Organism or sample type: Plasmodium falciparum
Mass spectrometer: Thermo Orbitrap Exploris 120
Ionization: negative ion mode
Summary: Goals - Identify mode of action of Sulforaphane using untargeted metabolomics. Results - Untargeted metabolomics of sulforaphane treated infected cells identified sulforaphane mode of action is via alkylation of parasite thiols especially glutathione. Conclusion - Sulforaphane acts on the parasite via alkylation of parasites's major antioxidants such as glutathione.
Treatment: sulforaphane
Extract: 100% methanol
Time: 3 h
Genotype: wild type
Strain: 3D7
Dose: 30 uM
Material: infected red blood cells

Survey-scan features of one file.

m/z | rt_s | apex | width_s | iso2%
953.858 | 352 | 6.7e4 | 51 | -
221.155 | 353 | 6.8e5 | 65 | -
235.121 | 353 | 5.7e5 | 63 | -
239.140 | 353 | 5.1e5 | 55 | -
221.082 | 353 | 4.4e5 | 53 | -
691.458 | 353 | 1.6e5 | 27 | -
292.192 | 353 | 1.5e5 | 38 | -
368.227 | 353 | 7.6e4 | 33 | -
593.355 | 353 | 6.9e4 | 57 | -
462.246 | 354 | 1.3e5 | 50 | -
91.030 | 355 | 4.2e5 | 58 | -
865.572 | 355 | 1.5e5 | 52 | -
435.227 | 355 | 1.1e5 | 39 | -
261.113 | 355 | 9.6e4 | 39 | -
77.014 | 355 | 8.2e4 | 15 | -
283.256 | 355 | 7.0e4 | 6 | -
293.195 | 356 | 3.2e5 | 72 | -
661.395 | 356 | 8.1e4 | 41 | -
277.174 | 356 | 7.6e4 | 62 | -
306.219 | 357 | 4.6e5 | 88 | -
211.098 | 357 | 1.6e5 | 30 | -
222.158 | 357 | 1.1e5 | 48 | -
161.045 | 357 | 1.1e5 | 18 | -
262.145 | 357 | 8.4e4 | 42 | -
319.231 | 357 | 3.0e5 | 78 | -
758.498 | 357 | 2.5e5 | 54 | -
677.442 | 357 | 2.2e5 | 44 | -
90.010 | 357 | 1.6e5 | 166 | -
309.171 | 357 | 1.5e5 | 49 | -
87.393 | 357 | 1.2e5 | 50 | -
299.259 | 357 | 9.3e4 | 55 | -
251.096 | 357 | 9.1e4 | 16 | -
775.531 | 357 | 8.8e4 | 16 | -
752.556 | 357 | 7.4e4 | 22 | -
785.517 | 358 | 3.0e5 | 56 | -
111.000 | 358 | 1.8e5 | 123 | -
342.134 | 358 | 1.4e5 | 40 | -
325.184 | 358 | 7.3e4 | 18 | -
800.545 | 358 | 6.6e4 | 13 | -
328.155 | 359 | 1.7e5 | 58 | -
859.535 | 359 | 1.5e5 | 55 | -
571.368 | 359 | 9.4e4 | 36 | -
647.466 | 359 | 8.9e4 | 16 | -
233.155 | 359 | 8.1e4 | 28 | -
254.103 | 359 | 7.6e4 | 27 | -
180.034 | 359 | 7.3e4 | 6 | -
862.554 | 360 | 3.5e5 | 62 | -
790.553 | 360 | 3.4e5 | 39 | -
327.181 | 360 | 3.2e5 | 30 | -
87.617 | 360 | 1.3e5 | 50 | -
689.496 | 360 | 1.2e5 | 14 | -
236.129 | 360 | 1.0e5 | 14 | -
675.487 | 360 | 1.0e5 | 12 | -
199.145 | 360 | 9.2e4 | 127 | -
814.553 | 360 | 8.4e4 | 18 | -
236.125 | 360 | 8.4e4 | 21 | -
496.326 | 360 | 7.6e4 | 51 | -
235.170 | 360 | 6.9e4 | 5 | -
112.052 | 360 | 6.9e4 | 20 | -
807.502 | 360 | 6.8e4 | 56 | -
784.514 | 361 | 7.1e5 | 58 | -
381.203 | 361 | 5.7e5 | 54 | -
761.517 | 361 | 5.6e5 | 44 | -
367.224 | 361 | 3.4e5 | 50 | -
870.587 | 361 | 2.2e5 | 19 | -
325.156 | 361 | 1.7e5 | 27 | -
307.211 | 361 | 1.6e5 | 58 | -
391.297 | 361 | 1.4e5 | 36 | -
90.060 | 361 | 1.3e5 | 58 | -
703.514 | 361 | 9.0e4 | 12 | -
371.066 | 361 | 8.4e4 | 21 | -
182.010 | 361 | 7.2e4 | 23 | -
239.092 | 362 | 1.4e5 | 38 | -
860.538 | 362 | 1.0e5 | 49 | -
896.602 | 362 | 1.0e5 | 23 | -
279.191 | 362 | 7.9e4 | 8 | -
834.530 | 363 | 6.6e5 | 68 | -
838.561 | 363 | 3.5e5 | 67 | -
97.076 | 363 | 2.9e5 | 12 | -
886.554 | 363 | 1.4e5 | 63 | -
253.144 | 363 | 1.3e5 | 36 | -
307.166 | 363 | 1.2e5 | 60 | -
267.109 | 363 | 1.2e5 | 24 | -
214.833 | 363 | 8.4e4 | 9 | -
328.185 | 363 | 7.8e4 | 23 | -
861.550 | 364 | 6.5e5 | 69 | -
239.112 | 364 | 1.4e5 | 39 | -
769.559 | 364 | 1.2e5 | 12 | -
625.418 | 364 | 1.2e5 | 25 | -
275.093 | 364 | 1.1e5 | 26 | -
697.482 | 364 | 9.6e4 | 11 | -
904.721 | 364 | 8.7e4 | 9 | -
253.108 | 364 | 6.9e4 | 9 | -
836.544 | 365 | 8.0e5 | 64 | -
835.534 | 365 | 8.0e5 | 67 | -
808.514 | 365 | 6.2e5 | 60 | -
722.514 | 365 | 2.9e5 | 15 | -
868.572 | 365 | 2.7e5 | 15 | -
789.576 | 365 | 2.1e5 | 13 | -
774.528 | 365 | 1.9e5 | 24 | -
105.936 | 365 | 1.9e5 | 18 | -
203.869 | 365 | 1.8e5 | 14 | -
205.867 | 365 | 1.8e5 | 11 | -
899.686 | 365 | 1.7e5 | 10 | -
723.497 | 365 | 1.6e5 | 20 | -
421.227 | 365 | 1.5e5 | 61 | -
213.161 | 365 | 1.4e5 | 25 | -
889.701 | 365 | 1.2e5 | 23 | -
729.563 | 365 | 1.1e5 | 9 | -
116.929 | 365 | 1.0e5 | 15 | -
833.639 | 365 | 9.5e4 | 16 | -
642.487 | 365 | 9.0e4 | 13 | -
103.999 | 365 | 8.8e4 | 77 | -
876.634 | 365 | 8.0e4 | 18 | -
180.992 | 365 | 7.5e4 | 10 | -
79.726 | 365 | 7.4e4 | 11 | -
871.655 | 366 | 8.1e5 | 16 | -
749.547 | 366 | 5.9e5 | 13 | -
844.572 | 366 | 4.8e5 | 16 | -
864.569 | 366 | 4.7e5 | 88 | -
616.471 | 366 | 4.5e5 | 15 | -
714.478 | 366 | 4.3e5 | 27 | -
842.556 | 366 | 3.8e5 | 17 | -
91.176 | 366 | 3.8e5 | 16 | -
97.076 | 366 | 3.1e5 | 5 | -
777.579 | 366 | 2.9e5 | 14 | -
839.565 | 366 | 2.2e5 | 42 | -
700.501 | 366 | 2.1e5 | 18 | -
94.290 | 366 | 1.9e5 | 15 | -
762.509 | 366 | 1.7e5 | 16 | -
84.952 | 366 | 1.6e5 | 11 | -
97.187 | 366 | 1.5e5 | 13 | -
747.566 | 366 | 1.4e5 | 12 | -
807.559 | 366 | 1.2e5 | 23 | -
97.299 | 366 | 1.1e5 | 11 | -
700.565 | 366 | 9.9e4 | 14 | -
107.934 | 366 | 9.6e4 | 12 | -
199.007 | 366 | 7.4e4 | 6 | -
845.639 | 366 | 6.2e5 | 15 | -
701.514 | 366 | 5.2e5 | 15 | -
761.545 | 366 | 4.6e5 | 15 | -
84.841 | 366 | 4.3e5 | 13 | -
674.485 | 366 | 3.7e5 | 17 | -
901.702 | 366 | 3.6e5 | 12 | -
269.103 | 366 | 3.4e5 | 12 | -
819.624 | 366 | 3.3e5 | 15 | -
885.550 | 366 | 2.6e5 | 61 | -
737.496 | 366 | 2.3e5 | 17 | -
196.984 | 366 | 2.2e5 | 48 | -
776.561 | 366 | 2.0e5 | 22 | -
887.686 | 366 | 1.7e5 | 32 | -
833.519 | 366 | 1.7e5 | 55 | -
439.329 | 366 | 1.5e5 | 6 | -
700.529 | 366 | 1.5e5 | 14 | -
728.597 | 366 | 1.5e5 | 13 | -
816.540 | 366 | 1.4e5 | 15 | -
732.532 | 366 | 1.4e5 | 7 | -
783.501 | 366 | 1.3e5 | 52 | -
780.540 | 366 | 1.1e5 | 14 | -
832.572 | 366 | 9.0e4 | 27 | -
726.581 | 367 | 4.2e5 | 16 | -
82.616 | 367 | 3.8e5 | 8 | -
792.538 | 367 | 3.3e5 | 21 | -
861.671 | 367 | 3.2e5 | 15 | -
237.114 | 367 | 3.0e5 | 9 | -
860.611 | 367 | 2.7e5 | 6 | -
796.563 | 367 | 2.5e5 | 15 | -
389.270 | 367 | 2.4e5 | 68 | -
81.170 | 367 | 2.3e5 | 8 | -
859.655 | 367 | 2.2e5 | 15 | -
804.576 | 367 | 2.1e5 | 16 | -
829.609 | 367 | 2.1e5 | 3 | -
129.092 | 367 | 2.1e5 | 9 | -
732.521 | 367 | 2.1e5 | 8 | -
854.676 | 367 | 1.8e5 | 10 | -
213.113 | 367 | 1.6e5 | 8 | -
311.169 | 367 | 1.5e5 | 5 | -
745.514 | 368 | 6.9e5 | 6 | -
399.188 | 368 | 6.3e5 | 5 | -
81.059 | 368 | 6.3e5 | 9 | -
872.658 | 368 | 5.3e5 | 15 | -
137.024 | 368 | 5.2e5 | 5 | -
386.182 | 368 | 4.6e5 | 7 | -
265.148 | 368 | 3.4e5 | 61 | -
588.308 | 368 | 2.4e5 | 9 | -
200.088 | 368 | 2.3e5 | 6 | -
392.761 | 368 | 1.9e5 | 29 | -
671.466 | 368 | 1.8e5 | 23 | -
82.728 | 368 | 1.3e5 | 5 | -
132.992 | 368 | 1.2e5 | 27 | -
227.092 | 369 | 7.9e5 | 5 | -
241.072 | 369 | 5.0e5 | 5 | -
717.485 | 369 | 4.2e5 | 8 | -
570.378 | 369 | 4.2e5 | 4 | -
715.470 | 369 | 3.1e5 | 47 | -
478.340 | 369 | 3.0e5 | 4 | -
157.051 | 370 | 7.4e5 | 4 | -
226.158 | 370 | 6.7e5 | 3 | -
254.103 | 370 | 6.5e5 | 3 | -
187.097 | 370 | 6.2e5 | 5 | -
214.145 | 370 | 5.6e5 | 4 | -
546.284 | 370 | 5.6e5 | 5 | -
359.171 | 370 | 5.3e5 | 3 | -
619.233 | 370 | 5.3e5 | 4 | -
199.097 | 370 | 5.2e5 | 4 | -
526.315 | 370 | 5.2e5 | 5 | -
152.072 | 370 | 4.8e5 | 5 | -
503.352 | 370 | 4.6e5 | 5 | -
623.349 | 370 | 4.6e5 | 4 | -
228.161 | 370 | 4.4e5 | 4 | -
268.167 | 370 | 4.4e5 | 3 | -
189.113 | 370 | 4.3e5 | 5 | -
157.087 | 370 | 4.1e5 | 5 | -
771.568 | 370 | 4.0e5 | 11 | -
516.331 | 370 | 4.0e5 | 93 | -
666.415 | 370 | 4.0e5 | 5 | -
175.098 | 370 | 3.9e5 | 4 | -
476.278 | 370 | 3.8e5 | 3 | -
129.056 | 370 | 3.6e5 | 6 | -
663.427 | 370 | 3.3e5 | 6 | -
440.313 | 370 | 3.3e5 | 3 | -
252.135 | 370 | 3.3e5 | 4 | -
568.362 | 370 | 3.0e5 | 5 | -
500.279 | 370 | 3.0e5 | 5 | -
464.315 | 370 | 3.0e5 | 4 | -
517.368 | 370 | 3.0e5 | 5 | -
467.324 | 370 | 2.8e5 | 4 | -
341.281 | 370 | 2.6e5 | 4 | -
194.119 | 370 | 2.3e5 | 10 | -
531.384 | 370 | 2.2e5 | 4 | -
229.144 | 370 | 1.8e5 | 5 | -
965.667 | 371 | 7.3e5 | 4 | -
667.423 | 371 | 7.2e5 | 5 | -
525.235 | 371 | 7.2e5 | 3 | -
187.061 | 371 | 6.8e5 | 4 | -
201.124 | 371 | 6.8e5 | 4 | -
542.253 | 371 | 6.5e5 | 4 | -
224.166 | 371 | 5.1e5 | 4 | -
201.077 | 371 | 4.9e5 | 5 | -
542.346 | 371 | 4.9e5 | 4 | -
205.108 | 371 | 4.7e5 | 5 | -
231.087 | 371 | 4.5e5 | 3 | -
213.077 | 371 | 3.7e5 | 5 | -
210.077 | 371 | 3.5e5 | 5 | -
233.140 | 371 | 3.2e5 | 5 | -
243.124 | 371 | 3.1e5 | 5 | -
409.236 | 371 | 2.9e5 | 5 | -
437.267 | 371 | 2.9e5 | 7 | -
215.092 | 371 | 2.8e5 | 5 | -
259.119 | 371 | 2.8e5 | 4 | -
448.230 | 371 | 2.8e5 | 5 | -
435.252 | 371 | 2.6e5 | 5 | -
173.046 | 371 | 2.4e5 | 6 | -
217.108 | 371 | 2.4e5 | 4 | -
823.555 | 371 | 2.3e5 | 5 | -
622.337 | 371 | 2.1e5 | 9 | -
411.274 | 372 | 5.9e5 | 4 | -
226.109 | 372 | 5.9e5 | 4 | -
440.252 | 372 | 5.1e5 | 4 | -
203.093 | 372 | 5.1e5 | 6 | -
634.382 | 372 | 4.7e5 | 3 | -
370.235 | 372 | 4.6e5 | 4 | -
187.109 | 372 | 4.5e5 | 22 | -
357.061 | 372 | 4.4e5 | 3 | -
87.045 | 372 | 4.0e5 | 6 | -
514.673 | 372 | 3.4e5 | 4 | -
595.319 | 372 | 3.4e5 | 3 | -
233.103 | 372 | 3.0e5 | 3 | -
694.335 | 372 | 2.9e5 | 3 | -
124.991 | 372 | 2.5e5 | 6 | -
243.088 | 372 | 2.2e5 | 5 | -
417.199 | 372 | 2.1e5 | 4 | -
242.067 | 372 | 2.1e5 | 5 | -
95.025 | 372 | 1.9e5 | 4 | -
185.045 | 372 | 1.9e5 | 3 | -
285.134 | 372 | 1.6e5 | 15 | -
380.257 | 373 | 7.7e5 | 4 | -
515.681 | 373 | 4.3e5 | 4 | -
501.665 | 373 | 4.3e5 | 5 | -
1004.338 | 373 | 1.8e5 | 4 | -
143.035 | 373 | 1.3e5 | 11 | -
137.036 | 373 | 1.1e5 | 6 | -
969.705 | 374 | 5.1e5 | 73 | -
983.720 | 374 | 2.2e5 | 32 | -
838.561 | 374 | 1.3e5 | 59 | -
835.591 | 374 | 7.9e4 | 14 | -
955.689 | 375 | 6.4e5 | 85 | 18
848.657 | 375 | 1.5e5 | 33 | -
745.560 | 376 | 8.4e4 | 23 | -
901.702 | 376 | 6.9e4 | 35 | -
791.592 | 377 | 1.2e5 | 20 | -
277.217 | 377 | 1.1e5 | 102 | -
90.010 | 377 | 9.9e4 | 91 | -
845.575 | 377 | 7.7e4 | 79 | -
122.025 | 378 | 7.9e4 | 17 | -
305.249 | 379 | 1.4e5 | 147 | -
751.548 | 379 | 1.2e5 | 49 | -
741.527 | 379 | 1.0e5 | 45 | -
823.587 | 379 | 8.7e4 | 38 | -
861.671 | 379 | 8.2e4 | 21 | -
773.534 | 379 | 7.8e4 | 56 | -
220.147 | 379 | 7.1e4 | 61 | -
792.557 | 379 | 7.0e4 | 82 | -
400.253 | 380 | 1.3e5 | 57 | -
722.513 | 380 | 7.6e4 | 60 | -
536.236 | 381 | 1.0e5 | 9 | -
177.023 | 381 | 8.9e4 | 16 | -
639.445 | 381 | 8.7e4 | 16 | -
872.658 | 381 | 8.2e4 | 34 | -
328.155 | 381 | 7.8e4 | 50 | -
212.835 | 381 | 7.1e4 | 45 | -
586.328 | 382 | 3.4e5 | 16 | -
133.992 | 382 | 1.4e5 | 15 | -
877.693 | 382 | 1.3e5 | 37 | -
469.278 | 382 | 1.1e5 | 13 | -
806.556 | 382 | 8.1e4 | 33 | -
93.020 | 382 | 7.8e4 | 12 | -
196.867 | 383 | 1.2e5 | 73 | -
747.519 | 383 | 1.2e5 | 68 | -
307.166 | 383 | 7.1e4 | 30 | -
269.103 | 383 | 7.1e4 | 48 | -
342.135 | 383 | 7.1e4 | 69 | -
307.212 | 384 | 6.7e4 | 70 | -
189.132 | 384 | 6.6e4 | 117 | -
271.228 | 385 | 9.9e4 | 119 | -
168.067 | 386 | 3.3e5 | 11 | -
765.528 | 387 | 1.3e5 | 78 | -
295.183 | 387 | 7.4e4 | 33 | -
267.146 | 389 | 3.3e5 | 19 | -
868.571 | 389 | 7.5e4 | 81 | -
712.493 | 390 | 1.6e5 | 57 | -
293.196 | 390 | 1.3e5 | 68 | -
870.587 | 390 | 7.8e4 | 57 | -
367.224 | 391 | 1.2e5 | 47 | -
688.493 | 391 | 7.7e4 | 54 | -
489.312 | 391 | 7.7e4 | 61 | -
194.869 | 392 | 1.3e5 | 73 | -
255.089 | 392 | 8.9e4 | 17 | -
389.204 | 392 | 6.6e4 | 18 | -
115.040 | 394 | 1.8e5 | 37 | -
669.456 | 394 | 1.7e5 | 28 | -
864.569 | 395 | 1.3e5 | 68 | -
529.242 | 395 | 9.3e4 | 14 | -
842.557 | 397 | 1.1e5 | 53 | -
761.358 | 397 | 9.8e4 | 14 | -
748.527 | 397 | 8.4e4 | 57 | -
375.188 | 397 | 7.5e4 | 30 | -
795.434 | 397 | 7.1e4 | 68 | -
217.119 | 398 | 4.7e5 | 30 | -
670.459 | 398 | 7.8e4 | 22 | -
438.236 | 399 | 1.4e5 | 20 | -
142.066 | 399 | 7.9e4 | 13 | -
186.056 | 400 | 4.7e5 | 13 | -
616.372 | 400 | 9.5e4 | 57 | -
862.554 | 400 | 9.2e4 | 62 | -
885.550 | 400 | 7.6e4 | 70 | -
863.170 | 400 | 6.9e4 | 16 | -
623.268 | 402 | 1.1e5 | 15 | -
801.577 | 403 | 6.9e4 | 31 | -
589.328 | 406 | 1.6e5 | 87 | -
164.035 | 408 | 1.5e5 | 78 | -
462.246 | 409 | 9.2e4 | 75 | -
93.020 | 409 | 7.9e4 | 10 | -
385.173 | 410 | 1.6e5 | 24 | -
817.512 | 410 | 1.0e5 | 66 | -
691.458 | 410 | 8.7e4 | 63 | -
424.220 | 411 | 7.4e4 | 16 | -
178.051 | 412 | 1.5e5 | 16 | -
535.121 | 412 | 1.1e5 | 14 | -
169.098 | 413 | 1.8e5 | 82 | -
773.486 | 413 | 7.0e4 | 48 | -
93.020 | 413 | 6.6e4 | 12 | -
534.117 | 415 | 4.7e5 | 15 | -
218.103 | 415 | 2.6e5 | 16 | -
283.256 | 415 | 7.6e4 | 11 | -
113.024 | 416 | 6.7e4 | 18 | -
702.395 | 417 | 1.3e5 | 16 | -
927.560 | 417 | 8.5e4 | 20 | -
536.113 | 418 | 7.5e4 | 15 | -
249.055 | 419 | 2.4e5 | 19 | -
570.268 | 419 | 9.7e4 | 75 | -
768.554 | 419 | 8.1e4 | 42 | -
746.516 | 419 | 1.2e5 | 57 | -
87.009 | 420 | 6.0e5 | 16 | -
701.392 | 420 | 3.5e5 | 17 | -
549.306 | 420 | 6.7e4 | 38 | -
878.507 | 421 | 1.2e5 | 16 | -
213.124 | 421 | 6.8e4 | 23 | -
652.339 | 422 | 5.2e5 | 15 | -
300.135 | 422 | 1.5e5 | 26 | -
93.020 | 422 | 7.4e4 | 9 | -
107.934 | 423 | 1.1e5 | 103 | -
200.002 | 424 | 7.0e5 | 15 | -
341.146 | 424 | 4.1e5 | 15 | -
344.182 | 424 | 9.1e4 | 14 | -
132.868 | 424 | 7.8e4 | 86 | -
879.511 | 424 | 7.2e4 | 14 | -
673.367 | 425 | 9.7e4 | 15 | -
255.242 | 425 | 6.5e4 | 19 | -
195.033 | 427 | 7.9e5 | 15 | -
